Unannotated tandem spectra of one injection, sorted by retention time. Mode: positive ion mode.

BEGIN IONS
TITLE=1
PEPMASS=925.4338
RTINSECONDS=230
120.080 120
155.080 142
199.103 68
227.101 256
235.105 150
259.090 183
277.098 115
284.123 346
302.140 60
330.183 351
348.193 258
356.146 98
374.156 999
375.154 210
413.169 64
421.182 108
431.090 69
431.176 816
432.187 173
524.292 64
534.265 67
560.241 71
578.247 492
579.250 96
691.337 86
922.019 470
923.018 180
925.427 311
END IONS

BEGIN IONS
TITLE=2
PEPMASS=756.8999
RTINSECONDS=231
120.081 999
121.084 93
133.059 549
207.111 73
217.101 84
221.131 157
233.164 142
235.104 279
249.121 106
261.163 104
263.100 201
280.128 680
330.178 568
331.186 130
348.192 401
349.198 69
356.147 110
381.180 118
467.266 190
477.199 113
495.233 146
496.252 88
527.220 88
534.271 89
552.279 73
560.234 84
609.258 98
667.260 69
END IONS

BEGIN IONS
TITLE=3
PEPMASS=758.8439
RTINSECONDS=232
120.079 999
121.083 142
133.060 825
207.113 123
217.095 149
221.130 261
227.105 183
233.165 147
235.107 619
249.123 256
263.104 206
264.099 96
280.128 901
281.132 148
284.127 117
330.178 734
331.181 168
348.193 374
349.203 109
356.142 145
381.171 125
387.196 142
413.168 105
467.262 209
477.201 91
495.254 221
609.256 104
610.225 96
END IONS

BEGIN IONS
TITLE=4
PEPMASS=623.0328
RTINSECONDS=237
289.943 64
290.931 46
291.939 40
331.951 116
333.947 48
351.958 87
353.955 56
393.970 221
395.963 40
413.976 131
415.972 110
455.987 180
457.985 64
475.995 211
477.990 401
478.984 46
540.006 999
541.009 121
558.017 300
559.018 46
623.032 967
END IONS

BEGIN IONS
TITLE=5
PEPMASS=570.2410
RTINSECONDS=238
104.105 14
120.087 10
148.005 21
227.145 17
255.212 24
335.236 13
429.253 20
460.246 15
491.312 19
491.347 12
498.204 13
500.152 14
500.257 13
514.178 10
516.195 28
532.167 14
534.220 56
535.218 24
536.225 18
550.180 27
552.153 16
552.236 115
553.241 43
554.225 30
554.260 29
555.273 11
568.218 12
570.243 999
END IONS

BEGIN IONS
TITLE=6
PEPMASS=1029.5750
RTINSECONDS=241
337.251 112
460.251 87
462.266 999
463.269 270
464.268 65
478.261 192
479.264 55
480.276 521
481.279 137
496.272 120
498.287 380
499.290 98
514.282 69
516.296 156
END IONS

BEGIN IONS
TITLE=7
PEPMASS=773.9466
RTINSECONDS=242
337.251 153
338.255 42
462.266 999
463.270 292
464.267 85
480.276 430
481.280 136
498.286 299
499.291 88
516.298 110
END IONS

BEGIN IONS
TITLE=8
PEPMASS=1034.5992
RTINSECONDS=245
337.251 123
462.266 999
463.269 322
464.267 94
480.276 492
481.280 153
482.277 47
498.287 337
499.290 103
516.297 122
1031.593 79
1032.598 52
END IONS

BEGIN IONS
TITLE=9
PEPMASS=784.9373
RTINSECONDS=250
337.252 144
413.266 63
462.267 839
463.269 251
464.266 63
480.276 326
481.277 111
498.287 157
499.284 41
502.260 96
516.299 87
520.271 236
521.275 65
538.280 999
539.284 321
540.282 101
END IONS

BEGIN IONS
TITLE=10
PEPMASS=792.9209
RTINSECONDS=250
337.251 225
338.257 71
462.265 999
463.270 315
464.270 92
480.277 317
481.273 111
482.281 52
498.282 112
499.294 43
500.215 122
501.227 48
516.301 85
518.228 44
520.273 42
538.281 133
554.250 80
END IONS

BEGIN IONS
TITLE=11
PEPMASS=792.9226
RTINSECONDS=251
319.241 49
337.253 187
338.257 50
462.267 999
463.274 315
464.271 88
480.279 376
481.276 91
498.290 143
499.291 51
500.209 109
516.295 67
518.224 55
538.279 133
554.247 65
560.269 42
END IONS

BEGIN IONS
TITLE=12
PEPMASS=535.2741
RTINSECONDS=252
126.021 62
148.004 248
199.148 44
208.065 72
213.164 51
227.142 76
319.242 147
337.251 362
338.260 75
395.252 141
413.268 136
462.265 999
463.270 339
464.260 75
480.279 133
481.283 44
484.248 199
500.210 216
501.219 59
502.260 184
518.223 97
519.219 40
520.272 126
END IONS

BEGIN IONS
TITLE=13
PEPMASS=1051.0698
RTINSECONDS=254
337.255 65
462.269 682
463.270 248
464.270 56
480.275 677
481.279 191
482.278 52
498.288 513
499.292 133
500.289 46
516.298 628
517.302 198
518.304 74
520.270 84
533.324 54
538.282 999
539.281 290
540.281 62
560.267 52
1013.592 53
1031.597 167
1032.596 131
1033.546 79
1033.621 55
END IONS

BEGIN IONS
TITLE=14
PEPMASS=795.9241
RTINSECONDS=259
208.062 60
337.251 129
338.252 76
462.266 999
463.267 397
464.258 82
480.275 375
481.274 104
482.275 57
498.284 162
499.289 41
500.215 122
502.258 69
516.295 156
517.300 115
518.225 51
520.265 164
538.281 449
539.284 116
540.284 46
554.254 44
560.209 54
560.264 210
561.255 57
END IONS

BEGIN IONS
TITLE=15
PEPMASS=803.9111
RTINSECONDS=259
148.004 49
208.064 48
213.167 42
337.248 110
462.266 999
463.266 297
464.245 65
480.280 439
481.277 111
482.285 51
484.240 41
498.282 121
502.231 51
502.264 77
516.181 62
516.295 117
517.292 57
520.269 170
521.228 41
534.206 53
538.246 121
538.288 238
539.289 78
552.208 43
554.241 48
560.263 137
561.264 48
END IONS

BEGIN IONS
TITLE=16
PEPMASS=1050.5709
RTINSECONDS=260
462.265 310
463.269 83
480.277 326
481.283 87
498.289 211
499.295 73
516.299 641
517.302 203
518.294 49
520.267 85
538.282 999
539.282 181
1031.589 48
END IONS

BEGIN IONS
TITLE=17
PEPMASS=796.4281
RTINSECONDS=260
199.147 45
337.252 159
462.138 41
462.265 999
463.268 353
464.268 96
480.280 349
481.277 115
482.274 49
498.292 110
500.215 158
501.208 45
502.235 49
502.261 47
516.294 125
517.303 82
518.220 52
520.268 180
521.268 43
538.210 64
538.281 567
539.288 132
540.289 79
554.249 45
560.270 192
561.264 96
END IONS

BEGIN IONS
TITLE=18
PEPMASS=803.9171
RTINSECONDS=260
126.022 42
337.249 153
338.255 67
462.266 999
463.267 428
464.272 132
480.217 66
480.276 358
481.275 150
482.277 55
484.254 57
498.293 105
499.294 51
502.264 59
516.297 189
517.195 56
517.314 42
520.212 44
520.267 209
521.263 43
534.189 65
538.282 450
539.285 88
540.209 42
560.243 134
561.273 71
570.227 47
572.227 59
END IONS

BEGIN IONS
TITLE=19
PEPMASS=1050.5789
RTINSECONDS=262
462.261 227
463.265 59
480.276 317
481.287 97
498.291 190
499.289 48
516.300 567
517.301 144
518.286 42
520.265 111
538.281 999
539.286 215
560.268 44
1031.595 60
END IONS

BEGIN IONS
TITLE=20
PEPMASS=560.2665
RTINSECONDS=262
107.078 191
208.061 196
213.171 181
242.001 359
266.126 198
319.228 271
337.252 589
415.317 183
462.298 196
504.227 198
506.229 745
507.241 193
516.186 324
522.189 201
522.233 369
524.161 211
524.235 999
525.258 256
536.214 196
539.223 236
540.229 213
541.217 181
554.204 344
554.249 617
555.252 447
556.250 301
557.238 221
558.242 690
END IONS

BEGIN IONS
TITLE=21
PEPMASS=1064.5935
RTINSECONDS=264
337.234 75
397.301 80
415.324 284
416.321 100
433.324 129
462.269 999
463.265 162
464.260 97
469.341 105
478.266 51
480.278 406
481.286 126
482.275 59
495.251 49
498.283 335
499.287 123
502.250 45
516.289 368
517.306 66
518.260 147
520.275 119
521.277 59
538.283 334
539.279 83
554.233 51
560.263 129
561.268 85
1051.539 48
END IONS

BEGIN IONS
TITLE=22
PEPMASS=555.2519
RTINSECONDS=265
145.098 96
148.002 97
211.145 55
213.163 52
255.211 165
325.253 62
377.240 49
403.286 49
413.265 149
439.313 152
455.289 48
457.333 227
458.302 76
460.244 52
475.307 345
476.304 61
476.336 70
484.245 125
500.221 137
502.242 137
516.194 52
518.227 209
519.230 74
536.166 127
536.236 548
537.237 112
538.231 66
555.249 999
END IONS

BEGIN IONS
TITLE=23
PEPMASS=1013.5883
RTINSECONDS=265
213.169 47
279.191 43
337.253 251
460.221 53
460.252 46
461.250 41
462.168 49
462.266 999
463.220 118
463.273 322
464.276 175
480.205 47
480.271 379
481.290 137
496.304 41
498.284 163
499.292 101
516.270 71
516.305 91
520.264 80
538.281 84
560.176 41
560.260 71
561.265 48
END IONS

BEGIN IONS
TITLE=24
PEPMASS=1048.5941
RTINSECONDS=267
227.181 53
337.216 63
337.257 69
399.274 80
417.342 66
460.219 67
462.268 999
463.268 234
464.255 103
478.271 56
480.269 617
481.273 156
482.283 74
498.291 296
499.167 69
499.286 69
500.275 71
501.188 63
502.243 124
516.247 98
516.291 263
516.337 66
517.295 109
520.257 181
538.279 536
554.249 71
560.275 151
622.044 82
END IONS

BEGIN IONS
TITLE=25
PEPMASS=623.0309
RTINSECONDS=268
245.932 49
269.938 54
287.949 55
289.945 77
290.925 51
291.942 47
292.920 43
329.958 52
331.952 120
351.959 93
352.946 49
353.954 58
373.962 54
391.977 42
393.970 243
395.966 54
413.976 161
415.969 137
416.955 43
455.987 243
457.981 54
475.993 205
477.987 400
478.994 53
540.005 999
541.007 129
558.017 349
623.031 972
END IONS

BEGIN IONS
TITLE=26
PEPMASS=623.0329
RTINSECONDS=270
125.990 40
269.937 38
287.948 49
289.943 66
290.929 40
291.938 45
329.958 40
331.953 107
333.947 39
351.958 93
353.953 47
373.966 46
393.969 205
413.977 141
415.971 141
455.987 195
457.985 56
475.993 220
477.988 372
478.987 46
540.005 937
541.009 123
558.016 332
559.020 40
623.031 999
END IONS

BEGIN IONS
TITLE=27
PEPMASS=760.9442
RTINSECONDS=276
462.271 49
464.281 999
465.284 324
466.283 81
482.292 140
483.294 50
486.265 221
487.269 64
504.275 250
505.277 61
522.286 573
523.289 164
524.288 67
END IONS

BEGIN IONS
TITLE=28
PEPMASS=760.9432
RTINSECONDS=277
462.261 51
464.281 999
465.285 283
466.279 90
482.291 121
486.265 240
487.267 82
504.276 211
505.276 72
522.284 599
523.288 181
524.282 60
END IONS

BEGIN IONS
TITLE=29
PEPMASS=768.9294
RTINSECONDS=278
339.272 59
464.281 999
465.287 273
466.284 69
482.292 73
486.264 86
502.229 78
504.271 96
522.286 209
523.292 53
END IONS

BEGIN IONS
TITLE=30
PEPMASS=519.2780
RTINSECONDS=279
126.020 134
148.002 553
149.133 43
161.130 70
175.145 84
201.163 156
202.165 51
208.063 134
215.179 112
302.144 65
321.255 88
337.246 70
338.255 52
339.269 170
340.266 55
361.249 57
462.269 114
463.261 72
464.280 788
465.286 289
466.285 110
486.263 999
487.263 103
502.229 383
503.228 120
504.272 217
END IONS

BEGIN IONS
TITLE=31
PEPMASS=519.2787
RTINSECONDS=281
126.019 119
148.003 620
161.135 56
175.148 89
199.146 41
201.164 149
208.063 175
213.164 41
215.179 85
288.127 42
321.257 59
337.250 108
338.257 53
339.265 171
340.270 46
462.265 119
463.270 87
464.282 758
465.285 241
466.284 64
486.263 999
487.269 89
502.229 402
503.236 107
504.281 200
END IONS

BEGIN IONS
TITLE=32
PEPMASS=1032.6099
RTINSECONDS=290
339.265 55
399.330 181
417.333 150
418.339 62
462.269 75
464.281 999
465.289 267
466.282 113
475.341 47
479.259 41
480.264 67
482.291 175
500.297 91
501.309 57
522.286 61
522.321 108
523.303 42
END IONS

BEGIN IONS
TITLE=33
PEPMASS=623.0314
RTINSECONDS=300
269.941 52
289.943 87
291.938 41
331.954 109
351.959 120
353.953 42
373.961 51
393.969 233
395.966 45
413.976 144
415.971 147
455.991 225
457.983 67
475.992 232
477.989 387
478.989 56
540.006 999
541.008 127
558.016 371
623.031 867
END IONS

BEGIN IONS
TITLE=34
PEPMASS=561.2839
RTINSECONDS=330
142.937 999
144.928 56
148.002 56
183.964 42
441.328 135
442.335 40
528.307 51
561.279 315
END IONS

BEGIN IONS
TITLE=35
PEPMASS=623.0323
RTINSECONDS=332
245.936 39
269.936 38
287.941 43
289.943 75
290.934 43
291.940 38
292.923 41
329.958 64
331.952 95
333.954 45
351.963 89
352.948 39
353.952 45
373.958 40
391.974 45
393.970 230
413.975 155
415.973 121
455.984 209
457.981 95
475.993 212
477.986 351
478.987 48
540.007 881
541.003 119
558.014 315
559.016 47
623.032 999
END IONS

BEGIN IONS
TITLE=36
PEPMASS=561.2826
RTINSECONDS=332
104.106 76
142.939 999
144.936 50
146.978 64
148.003 41
160.919 43
161.127 41
419.290 53
439.321 41
441.330 140
442.331 83
505.240 223
506.240 46
559.226 44
561.286 456
END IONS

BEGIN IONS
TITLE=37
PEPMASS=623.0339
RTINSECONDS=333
245.936 41
269.938 37
274.936 39
289.943 80
291.944 39
331.954 117
333.951 40
349.956 42
351.958 104
352.940 45
353.955 57
373.960 46
393.970 193
395.969 63
413.979 161
415.974 162
455.987 215
457.982 55
475.992 205
477.991 345
478.985 61
539.918 73
540.005 911
541.014 102
558.015 321
559.021 72
623.031 999
END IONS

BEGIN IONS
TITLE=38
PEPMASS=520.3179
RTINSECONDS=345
104.105 121
126.020 146
133.095 50
145.098 66
148.001 97
161.096 62
161.128 57
173.098 100
173.131 60
175.117 65
184.073 999
185.077 72
215.139 53
227.142 74
229.156 76
250.113 82
253.189 57
258.118 51
259.204 83
269.192 87
367.296 65
377.280 70
384.209 84
395.295 141
396.296 59
486.261 125
502.289 49
520.311 100
END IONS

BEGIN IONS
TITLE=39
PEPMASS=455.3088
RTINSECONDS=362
145.109 52
181.033 77
188.145 79
192.996 57
282.293 52
304.279 61
353.206 61
455.308 999
END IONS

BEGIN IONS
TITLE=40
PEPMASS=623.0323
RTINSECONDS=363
125.990 49
269.937 47
287.949 61
289.945 91
290.924 55
309.945 47
311.947 43
331.954 135
333.940 55
351.949 62
352.942 61
353.941 43
373.965 46
391.977 41
393.968 248
411.985 40
413.977 183
415.970 154
416.961 54
455.990 186
457.984 122
475.993 242
477.985 377
539.918 64
540.006 999
541.014 127
558.018 345
623.035 955
END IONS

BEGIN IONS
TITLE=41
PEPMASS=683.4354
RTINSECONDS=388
104.104 73
133.099 43
175.089 43
176.999 42
184.070 56
292.234 51
359.890 42
381.939 41
398.862 41
487.291 53
546.342 53
597.202 43
613.097 45
621.967 60
622.022 76
683.435 999
END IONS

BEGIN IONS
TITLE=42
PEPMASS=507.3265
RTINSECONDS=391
104.106 145
125.002 76
141.054 47
155.068 31
166.052 31
184.074 280
232.078 34
381.188 31
467.251 31
507.329 999
END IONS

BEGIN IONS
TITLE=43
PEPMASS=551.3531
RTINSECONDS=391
104.108 54
120.964 53
125.007 132
149.012 58
171.047 64
172.973 68
184.071 999
185.077 96
195.003 74
218.198 81
258.113 58
269.907 57
341.306 160
370.351 62
425.246 55
443.255 71
444.236 72
461.268 114
462.274 65
481.253 75
551.352 774
END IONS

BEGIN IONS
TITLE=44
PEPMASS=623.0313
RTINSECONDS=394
125.989 65
269.936 50
274.933 48
289.937 72
291.934 46
309.939 42
311.952 45
329.954 43
331.956 120
351.956 106
393.967 241
395.965 61
413.972 168
414.973 44
415.973 182
416.962 46
455.982 172
456.995 46
457.986 42
475.991 240
477.991 425
478.978 65
540.006 999
541.009 136
557.935 48
558.022 296
559.010 55
623.029 948
END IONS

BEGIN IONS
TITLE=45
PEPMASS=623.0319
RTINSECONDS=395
125.990 42
269.933 43
287.945 42
289.939 85
290.925 44
291.930 46
309.950 41
311.951 41
329.958 48
331.951 148
351.960 116
353.950 44
393.967 259
413.981 136
415.977 158
455.988 256
457.980 52
475.992 275
477.988 429
478.992 44
494.001 52
540.005 999
541.008 116
558.016 303
559.011 55
623.032 822
END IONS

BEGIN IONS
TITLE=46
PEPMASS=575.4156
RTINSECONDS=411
200.949 21
327.223 18
575.410 999
END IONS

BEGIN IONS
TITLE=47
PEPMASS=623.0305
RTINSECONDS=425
206.971 51
248.980 51
267.937 52
269.929 55
287.948 107
289.945 84
290.926 55
291.937 63
331.951 164
349.966 50
351.955 124
353.961 69
373.968 101
391.982 50
393.968 317
413.966 108
414.957 65
415.976 221
455.982 171
457.981 79
475.993 273
477.988 520
539.896 72
540.007 999
541.003 158
558.014 330
559.029 48
623.031 876
END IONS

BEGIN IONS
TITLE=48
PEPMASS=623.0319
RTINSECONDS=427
125.991 42
269.937 64
285.951 49
289.944 43
311.957 45
331.957 99
333.945 59
351.963 104
352.953 38
353.952 66
371.970 37
373.954 65
393.969 187
395.951 49
413.975 144
415.976 85
416.959 39
455.983 174
457.987 75
475.997 202
477.986 364
478.991 49
540.007 908
541.007 162
558.020 244
559.003 42
623.031 999
END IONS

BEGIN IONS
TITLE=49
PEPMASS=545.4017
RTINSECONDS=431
349.185 42
373.217 56
375.158 33
461.269 35
487.266 32
545.401 999
END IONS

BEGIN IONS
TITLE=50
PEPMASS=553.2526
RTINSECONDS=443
123.075 50
184.076 83
268.224 50
367.284 68
419.150 74
553.257 999
END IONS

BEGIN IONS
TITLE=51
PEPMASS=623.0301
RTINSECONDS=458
125.991 59
204.971 63
245.941 50
247.925 50
248.985 73
269.943 80
287.950 59
289.948 116
290.928 53
291.938 109
331.951 130
333.946 52
351.960 158
393.972 238
395.966 73
413.978 203
415.972 196
455.984 229
457.988 75
475.994 325
477.991 416
478.989 58
540.006 999
541.017 129
557.945 59
558.019 398
559.025 53
623.031 904
END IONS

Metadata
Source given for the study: animalia
Instrument: maXis
Preparation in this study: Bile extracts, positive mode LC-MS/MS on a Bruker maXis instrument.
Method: positive mode LC-MS/MS, maXis
Material: bile
Study: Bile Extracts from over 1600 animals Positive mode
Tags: Bile Acids, Animals, Bile Salts
